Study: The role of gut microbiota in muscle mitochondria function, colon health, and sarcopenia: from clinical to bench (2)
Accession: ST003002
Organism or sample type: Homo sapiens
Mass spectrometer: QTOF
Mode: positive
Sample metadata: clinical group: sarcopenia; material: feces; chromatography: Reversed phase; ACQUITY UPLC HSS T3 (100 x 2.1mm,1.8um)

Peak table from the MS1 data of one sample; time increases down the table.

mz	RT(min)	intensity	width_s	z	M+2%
107.967	4.16	5.3e2	36	-	-
271.154	4.16	2.6e2	4	-	-
141.040	4.17	3.6e2	12	-	-
197.153	4.18	5.7e2	19	-	-
323.184	4.18	5.2e2	58	-	-
217.105	4.18	2.9e2	8	-	-
319.153	4.19	3.4e2	8	-	-
71.953	4.19	2.9e2	3	-	-
445.288	4.20	5.8e2	2	-	-
239.089	4.20	3.7e2	10	-	-
151.112	4.20	3.6e2	5	-	-
141.091	4.20	3.2e2	7	-	-
312.144	4.20	3.2e2	2	-	-
447.765	4.20	5.0e2	2	-	-
229.143	4.20	3.7e2	15	-	-
293.136	4.21	7.6e2	38	-	-
165.129	4.21	3.0e2	11	-	-
255.159	4.23	7.1e2	29	-	-
213.148	4.24	4.8e2	32	-	-
548.345	4.24	4.6e2	2	-	-
159.992	4.24	4.0e2	10	-	-
311.146	4.24	3.8e2	35	-	-
100.076	4.24	3.6e2	16	-	-
253.180	4.24	3.3e2	3	-	-
177.948	4.24	3.0e2	10	-	-
223.095	4.24	2.9e2	3	-	-
237.148	4.25	8.1e2	21	-	-
267.158	4.25	5.8e2	15	-	-
195.138	4.25	5.8e2	31	-	-
102.969	4.25	4.2e2	45	-	-
467.301	4.26	5.3e2	2	-	-
80.948	4.26	3.3e2	6	-	-
434.206	4.27	7.4e2	3	-	-
337.162	4.27	5.0e2	11	-	-
265.023	4.28	5.6e2	2	-	-
331.080	4.29	6.5e2	8	-	-
570.358	4.29	5.4e2	2	-	-
572.835	4.29	4.6e2	2	-	-
468.248	4.31	5.7e2	10	-	-
319.154	4.31	4.5e2	3	-	-
491.792	4.31	4.0e2	2	-	-
219.137	4.31	3.5e2	5	-	-
205.049	4.33	5.3e2	3	-	-
592.371	4.33	4.2e2	2	-	-
108.074	4.33	3.5e2	6	-	-
405.245	4.34	5.6e2	7	-	-
55.054	4.34	7.2e2	7	-	-
283.083	4.34	4.2e2	4	-	-
264.075	4.36	6.4e2	7	-	-
71.953	4.36	2.7e2	7	-	-
365.192	4.36	2.5e2	3	-	-
83.086	4.37	8.6e2	9	-	-
511.328	4.37	4.4e2	2	-	-
513.805	4.37	4.1e2	2	-	-
145.017	4.37	3.2e2	4	-	-
614.384	4.38	6.0e2	2	2	-
343.103	4.38	5.7e2	7	-	-
616.862	4.38	5.0e2	2	-	-
245.123	4.38	4.4e2	7	-	-
201.087	4.39	8.0e2	8	-	-
359.157	4.39	7.1e2	2	-	-
57.071	4.39	6.3e2	9	-	-
434.207	4.39	8.6e2	4	-	-
101.096	4.39	8.1e2	8	-	-
470.264	4.41	4.1e2	3	-	-
267.158	4.41	3.1e2	4	-	-
609.327	4.42	6.4e2	3	-	-
636.397	4.42	5.8e2	2	-	-
235.000	4.42	5.4e2	2	-	-
535.818	4.42	5.2e2	2	-	-
533.340	4.42	5.0e2	2	-	-
302.986	4.42	5.0e2	3	-	-
319.161	4.42	4.6e2	11	-	-
638.875	4.42	4.1e2	2	-	-
355.173	4.42	2.8e2	5	-	-
339.179	4.43	4.3e2	15	-	-
309.167	4.43	3.8e2	6	-	-
72.938	4.43	3.5e2	13	-	-
307.151	4.43	3.4e2	9	-	-
367.208	4.43	3.1e2	3	-	-
210.112	4.44	5.5e2	10	-	-
229.143	4.44	3.0e2	3	-	-
199.133	4.44	2.9e2	5	-	-
361.173	4.44	7.1e2	2	-	-
182.081	4.44	6.4e2	2	-	-
337.162	4.44	6.0e2	16	-	-
658.411	4.45	5.6e2	2	2	-
660.888	4.45	5.0e2	2	-	-
193.973	4.45	3.1e2	6	-	-
555.353	4.47	4.8e2	2	-	-
141.040	4.47	2.5e2	4	-	-
282.211	4.48	5.7e2	4	-	-
133.084	4.48	5.5e2	3	-	-
251.130	4.48	5.0e2	2	-	-
146.092	4.48	4.3e2	2	-	-
421.261	4.48	4.0e2	2	-	-
135.098	4.49	9.1e2	4	-	-
134.091	4.49	7.9e2	4	-	-
315.086	4.49	7.2e2	4	-	-
258.129	4.49	5.9e2	3	-	-
147.098	4.49	5.5e2	4	-	-
195.139	4.49	8.8e2	13	-	-
306.264	4.50	6.1e2	3	-	-
146.060	4.50	2.8e2	2	-	-
577.366	4.51	4.3e2	2	-	-
175.028	4.51	4.1e2	30	-	-
159.992	4.54	3.7e2	21	-	-
80.948	4.54	3.3e2	4	-	-
113.060	4.54	5.2e2	10	-	-
277.141	4.54	5.2e2	42	-	-
199.133	4.54	4.2e2	10	-	-
91.055	4.54	3.7e2	7	-	-
207.100	4.54	2.7e2	4	-	-
211.133	4.55	9.0e2	10	-	-
251.126	4.55	7.7e2	10	-	-
197.153	4.55	5.2e2	9	-	-
599.379	4.55	4.3e2	2	-	-
130.159	4.55	3.7e2	30	-	-
418.212	4.56	7.1e2	6	-	-
179.106	4.56	5.1e2	7	-	-
388.175	4.56	4.1e2	2	-	-
209.117	4.56	3.8e2	5	-	-
199.094	4.56	3.1e2	3	-	-
351.190	4.57	5.8e2	5	-	-
95.049	4.57	3.7e2	9	-	-
267.121	4.57	3.4e2	5	-	-
235.132	4.58	9.2e2	17	-	-
127.075	4.58	5.0e2	9	-	-
307.151	4.58	4.6e2	10	-	-
408.165	4.58	4.1e2	2	-	-
269.174	4.58	3.5e2	9	-	-
101.096	4.58	3.3e2	5	-	-
167.106	4.58	3.2e2	10	-	-
413.120	4.58	2.9e2	2	-	-
290.196	4.58	2.8e2	6	-	-
197.117	4.59	5.5e2	9	-	-
297.168	4.59	4.3e2	10	-	-
193.122	4.59	3.4e2	9	-	-
249.148	4.59	3.1e2	4	-	-
109.065	4.59	3.0e2	7	-	-
183.138	4.59	2.9e2	4	-	-
363.177	4.59	2.9e2	10	-	-
213.149	4.59	5.4e2	11	-	-
95.085	4.59	5.2e2	10	-	-
309.168	4.59	4.4e2	9	-	-
365.193	4.59	3.6e2	9	-	-
311.146	4.59	3.4e2	7	-	-
83.085	4.59	3.2e2	6	-	-
219.138	4.59	3.2e2	9	-	-
621.392	4.60	3.7e2	2	-	-
355.172	4.60	3.7e2	7	-	-
93.070	4.60	3.2e2	5	-	-
133.086	4.61	6.6e2	4	-	-
224.186	4.62	8.3e2	4	-	-
245.115	4.62	6.6e2	4	-	-
267.158	4.62	5.4e2	11	-	-
145.123	4.62	4.8e2	3	-	-
325.200	4.62	3.7e2	6	-	-
79.055	4.62	3.1e2	5	-	-
137.096	4.62	2.7e2	4	-	-
269.137	4.63	8.4e2	4	-	-
367.209	4.63	5.0e2	10	-	-
165.128	4.63	3.5e2	10	-	-
123.081	4.64	4.5e2	9	-	-
237.110	4.64	5.9e2	12	-	-
408.164	4.67	6.0e2	2	-	-
251.163	4.67	5.3e2	8	-	-
127.015	4.69	5.3e2	2	-	-
155.047	4.69	8.0e2	2	-	-
316.143	4.71	4.8e2	5	-	-
315.136	4.73	3.8e2	5	-	-
629.265	4.74	8.2e2	7	1	-
625.357	4.74	7.5e2	5	-	-
357.141	4.74	6.1e2	2	-	-
303.134	4.74	9.0e2	3	-	-
335.159	4.74	5.0e2	2	-	-
319.165	4.75	8.0e2	7	-	-
341.147	4.75	4.6e2	3	-	-
261.110	4.77	8.5e2	2	-	-
321.180	4.80	8.8e2	3	-	-
321.144	4.80	2.8e2	2	-	-
343.163	4.81	5.2e2	3	-	-
562.360	4.81	3.0e2	2	-	-
223.132	4.83	3.8e2	9	-	-
155.975	4.83	2.6e2	6	-	-
261.101	4.83	4.5e2	31	-	-
210.022	4.85	5.4e2	2	-	-
325.199	4.86	3.1e2	2	-	-
322.106	4.88	4.7e2	2	-	-
199.133	4.88	3.7e2	30	-	-
463.286	4.88	3.1e2	3	-	-
389.203	4.89	8.5e2	3	-	-
357.178	4.89	3.9e2	2	-	-
197.117	4.89	3.6e2	13	-	-
193.122	4.89	3.1e2	6	-	-
239.126	4.89	2.9e2	8	-	-
263.128	4.92	8.1e2	3	-	-
321.131	4.92	7.6e2	3	-	-
609.327	4.93	3.4e2	2	-	-
607.311	4.93	2.6e2	4	-	-
301.154	4.93	8.2e2	3	-	-
240.122	4.93	6.6e2	3	-	-
232.094	4.93	5.1e2	3	-	-
351.190	4.93	4.7e2	5	-	-
403.162	4.93	4.5e2	2	-	-
622.329	4.95	5.2e2	10	-	-
253.179	4.95	3.4e2	7	-	-
354.071	4.96	7.0e2	5	-	-
332.206	4.96	3.5e2	12	-	-
102.969	4.96	2.8e2	4	-	-
291.195	4.97	2.8e2	7	-	-
277.141	4.98	4.4e2	19	-	-
223.132	4.98	3.2e2	6	-	-
130.159	5.00	3.3e2	12	-	-
257.080	5.01	7.5e2	3	-	-
213.149	5.01	6.7e2	40	-	-
267.157	5.01	6.4e2	83	-	-
99.044	5.02	4.0e2	17	-	-
307.152	5.02	3.9e2	19	-	-
293.172	5.03	2.7e2	9	-	-
342.227	5.03	6.1e2	61	-	-
309.167	5.03	3.7e2	77	-	-
95.049	5.03	3.5e2	12	-	-
175.028	5.03	3.0e2	15	-	-
396.270	5.04	3.0e2	2	-	-
169.123	5.04	2.5e2	4	-	-
281.135	5.05	3.8e2	36	-	-
241.143	5.05	3.5e2	19	-	-
363.177	5.05	3.4e2	35	-	-
193.122	5.06	4.3e2	12	-	-
267.121	5.07	3.4e2	2	-	-
253.180	5.07	3.1e2	6	-	-
137.097	5.07	2.8e2	4	-	-
338.967	5.08	7.2e2	33	-	-
333.180	5.08	6.6e2	3	-	-
293.136	5.08	4.5e2	20	-	-
240.987	5.08	3.6e2	28	-	-
113.060	5.08	5.3e2	31	-	-
159.992	5.08	3.9e2	12	-	-
309.205	5.09	8.2e2	62	-	-
211.169	5.09	6.8e2	35	-	-
239.126	5.09	3.3e2	8	-	-
269.174	5.09	3.1e2	7	-	-
225.148	5.10	8.3e2	17	-	-
307.189	5.10	6.6e2	13	-	-
529.889	5.10	2.9e2	8	-	-
253.142	5.11	6.2e2	41	-	-
381.312	5.11	4.0e2	2	-	-
297.168	5.11	3.5e2	26	-	-
321.168	5.12	4.5e2	26	-	-
265.141	5.13	7.7e2	40	-	-
381.187	5.13	3.5e2	4	-	-
339.178	5.13	3.4e2	16	-	-
146.071	5.14	5.7e2	3	-	-
242.129	5.15	6.9e2	3	-	-
349.175	5.15	4.8e2	4	-	-
543.295	5.15	2.4e2	3	-	-
163.042	5.16	8.0e2	3	-	-
603.316	5.16	5.1e2	2	-	-
80.948	5.16	3.8e2	8	-	-
133.031	5.17	5.6e2	3	-	-
605.332	5.17	4.1e2	2	-	-
173.961	5.17	3.1e2	4	-	-
383.203	5.17	2.9e2	4	-	-
259.940	5.17	2.7e2	9	-	-
347.182	5.18	5.7e2	78	-	-
289.180	5.18	3.1e2	7	-	-
242.175	5.19	5.5e2	2	-	-
295.152	5.23	6.3e2	48	-	-
293.172	5.23	3.2e2	4	-	-
269.136	5.24	3.4e2	14	-	-
193.973	5.25	2.9e2	5	-	-
307.152	5.25	2.9e2	8	-	-
85.065	5.26	3.8e2	20	-	-
193.122	5.26	3.5e2	7	-	-
99.044	5.26	3.5e2	6	-	-
212.166	5.27	3.7e2	2	-	-
137.097	5.27	3.3e2	5	-	-
102.969	5.27	2.9e2	4	-	-
197.154	5.28	3.1e2	5	-	-
189.078	5.28	3.9e2	2	-	-
339.178	5.28	3.0e2	3	-	-
159.992	5.29	3.7e2	11	-	-
241.179	5.29	2.6e2	5	-	-
219.065	5.30	6.2e2	2	-	-
281.173	5.30	5.6e2	82	-	-
321.168	5.30	5.1e2	18	-	-
269.174	5.30	4.0e2	15	-	-
183.138	5.30	3.2e2	10	-	-
222.147	5.31	7.5e2	13	-	-
251.163	5.31	6.8e2	50	-	-
127.075	5.31	4.4e2	72	-	-
277.141	5.31	4.4e2	14	-	-
95.085	5.32	6.3e2	33	-	-
335.196	5.33	6.3e2	2	-	-
210.113	5.33	6.3e2	2	-	-
378.248	5.33	3.4e2	10	-	-
95.049	5.33	3.3e2	11	-	-
351.214	5.34	3.3e2	24	-	-
230.049	5.35	7.0e2	3	-	-
347.011	5.35	6.6e2	4	-	-
569.308	5.35	6.0e2	2	-	-
249.043	5.35	5.8e2	4	-	-
408.289	5.35	5.5e2	5	-	-
211.013	5.35	4.6e2	2	-	-
255.159	5.37	4.8e2	57	-	-
297.168	5.37	3.1e2	3	-	-
81.070	5.37	6.1e2	52	-	-
207.137	5.37	3.4e2	13	-	-
193.121	5.38	5.1e2	9	-	-
291.195	5.38	2.4e2	4	-	-
223.133	5.40	3.0e2	4	-	-
102.969	5.40	3.0e2	3	-	-
216.196	5.41	9.0e2	3	-	-
238.178	5.41	4.3e2	2	-	-
367.209	5.42	5.9e2	14	-	-
99.044	5.43	3.1e2	16	-	-
130.159	5.44	4.8e2	25	-	-
277.141	5.44	3.6e2	12	-	-
159.992	5.44	3.1e2	6	-	-
291.157	5.44	3.1e2	12	-	-
223.169	5.47	2.7e2	4	-	-
95.050	5.47	3.6e2	6	-	-
141.091	5.47	3.0e2	2	-	-
221.117	5.48	2.8e2	4	-	-
334.294	5.49	4.9e2	3	-	-
102.969	5.49	2.6e2	2	-	-
360.237	5.51	5.2e2	79	-	-
269.174	5.52	3.6e2	6	-	-
267.195	5.54	8.9e2	52	-	-
247.169	5.54	2.6e2	6	-	-
395.289	5.55	3.9e2	4	-	-
259.939	5.56	3.1e2	4	-	-
80.948	5.57	3.5e2	10	-	-
157.974	5.57	2.7e2	5	-	-
82.998	5.58	3.6e2	2	-	-
241.105	5.59	8.8e2	4	-	-
211.133	5.59	8.3e2	4	-	-
251.125	5.59	5.9e2	14	-	-
159.992	5.59	3.4e2	4	-	-
298.142	5.60	4.1e2	2	-	-
240.987	5.61	3.7e2	39	-	-
365.193	5.63	6.9e2	78	-	-
291.157	5.63	3.3e2	6	-	-
209.154	5.64	9.3e2	54	-	-
239.164	5.64	6.7e2	47	-	-
473.216	5.64	6.1e2	4	-	-
251.013	5.64	4.9e2	5	-	-
378.248	5.64	3.7e2	24	-	-
319.164	5.64	3.6e2	3	-	-
253.010	5.64	3.6e2	4	-	-
317.150	5.64	3.5e2	2	-	-
293.211	5.64	3.1e2	3	-	-
285.205	5.64	2.4e2	4	-	-
591.316	5.65	5.5e2	4	-	-
311.220	5.65	4.0e2	3	-	-
349.176	5.65	3.9e2	2	-	-
427.266	5.66	5.8e2	3	-	-
593.330	5.66	5.4e2	4	-	-
82.998	5.66	3.0e2	4	-	-
339.178	5.67	3.3e2	5	-	-
279.157	5.68	7.1e2	63	-	-
193.121	5.68	3.2e2	7	-	-
85.064	5.68	2.4e2	4	-	-
281.135	5.68	2.4e2	6	-	-
99.044	5.69	2.9e2	5	-	-
283.190	5.71	7.0e2	44	-	-
205.143	5.71	4.7e2	7	-	-
249.146	5.72	8.9e2	54	-	-
261.101	5.72	4.0e2	27	-	-
207.137	5.72	3.4e2	25	-	-
383.326	5.73	5.9e2	4	-	-
300.217	5.73	5.7e2	48	-	-
220.094	5.74	6.3e2	3	-	-
277.140	5.74	3.1e2	5	-	-
130.065	5.75	5.0e2	4	-	-
206.113	5.75	3.6e2	2	-	-
335.160	5.76	7.4e2	3	-	-
247.169	5.76	3.7e2	14	-	-
211.169	5.76	2.9e2	3	-	-
159.992	5.78	2.6e2	4	-	-
227.164	5.79	9.6e2	40	-	-
295.020	5.81	5.5e2	2	-	-
317.150	5.81	3.4e2	2	-	-
175.028	5.82	3.7e2	5	-	-
269.173	5.84	2.8e2	3	-	-
113.060	5.85	3.4e2	17	-	-
318.227	5.86	5.9e2	43	-	-
99.980	5.86	3.5e2	12	-	-
459.237	5.87	6.3e2	2	-	-
130.159	5.87	4.0e2	28	-	-
262.981	5.90	8.3e2	41	-	-
80.948	5.90	3.3e2	16	-	-
338.967	5.91	7.6e2	39	-	-
225.185	5.91	5.4e2	47	-	-
266.180	5.91	2.6e2	6	-	-
241.179	5.94	5.8e2	35	-	-
187.064	5.94	3.2e2	9	-	-
331.164	5.99	6.4e2	4	-	-
332.171	5.99	3.9e2	2	-	-
